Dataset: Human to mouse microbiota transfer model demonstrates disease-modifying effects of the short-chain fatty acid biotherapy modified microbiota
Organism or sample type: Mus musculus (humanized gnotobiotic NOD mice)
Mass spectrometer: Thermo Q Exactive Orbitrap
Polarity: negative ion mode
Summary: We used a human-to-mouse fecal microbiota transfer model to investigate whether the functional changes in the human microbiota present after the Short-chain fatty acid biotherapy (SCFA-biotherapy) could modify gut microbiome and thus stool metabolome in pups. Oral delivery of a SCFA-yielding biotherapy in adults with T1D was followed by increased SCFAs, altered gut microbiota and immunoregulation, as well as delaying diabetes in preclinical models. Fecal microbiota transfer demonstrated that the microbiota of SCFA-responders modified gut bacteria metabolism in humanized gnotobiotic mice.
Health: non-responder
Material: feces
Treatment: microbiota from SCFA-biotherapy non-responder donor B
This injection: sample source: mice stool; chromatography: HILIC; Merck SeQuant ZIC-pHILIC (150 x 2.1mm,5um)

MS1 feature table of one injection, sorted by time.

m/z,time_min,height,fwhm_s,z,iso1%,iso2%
208.029,15.51,2.7e5,16,-,-,-
371.121,15.51,2.7e5,16,-,-,-
293.046,15.51,2.6e5,14,-,-,-
337.095,15.52,6.2e5,25,-,-,-
250.093,15.52,5.0e5,23,-,-,-
206.997,15.54,5.8e5,24,-,-,-
433.156,15.54,5.5e5,19,1,21,-
189.051,15.54,3.4e5,22,-,-,-
445.192,15.54,2.4e5,74,-,-,-
90.971,15.55,1.5e6,27,-,-,-
289.140,15.55,6.2e5,29,-,-,-
252.054,15.55,5.9e5,32,-,-,-
387.060,15.55,4.2e5,36,-,-,-
264.052,15.55,2.6e5,15,-,-,-
399.046,15.55,2.4e5,17,-,-,-
117.033,15.57,2.7e5,16,-,-,-
182.013,15.58,1.4e6,15,-,-,-
236.077,15.58,8.5e5,22,1,15,-
281.126,15.58,7.4e5,14,1,15,-
450.200,15.58,3.7e5,17,-,-,-
159.054,15.58,2.4e5,17,-,-,-
366.050,15.60,1.2e6,26,-,-,-
272.077,15.60,7.7e5,34,-,-,-
165.056,15.60,4.0e5,26,-,-,-
365.156,15.60,3.1e5,28,-,-,-
303.119,15.60,2.7e5,32,-,-,-
300.085,15.61,1.1e6,26,-,-,-
171.041,15.61,5.0e5,16,-,-,-
270.121,15.61,4.8e5,18,-,-,-
364.073,15.63,4.6e5,9,-,-,-
389.072,15.63,3.0e5,16,-,-,-
275.125,15.63,2.9e5,23,-,-,-
245.033,15.63,2.4e5,16,-,-,-
285.120,15.65,1.2e6,21,1,15,-
195.041,15.65,9.9e5,17,-,-,-
279.107,15.65,6.8e5,14,-,-,-
317.147,15.65,5.5e5,15,1,19,-
361.125,15.65,4.0e5,17,-,-,-
99.009,15.65,2.7e5,22,-,-,-
203.067,15.68,1.4e6,20,-,-,-
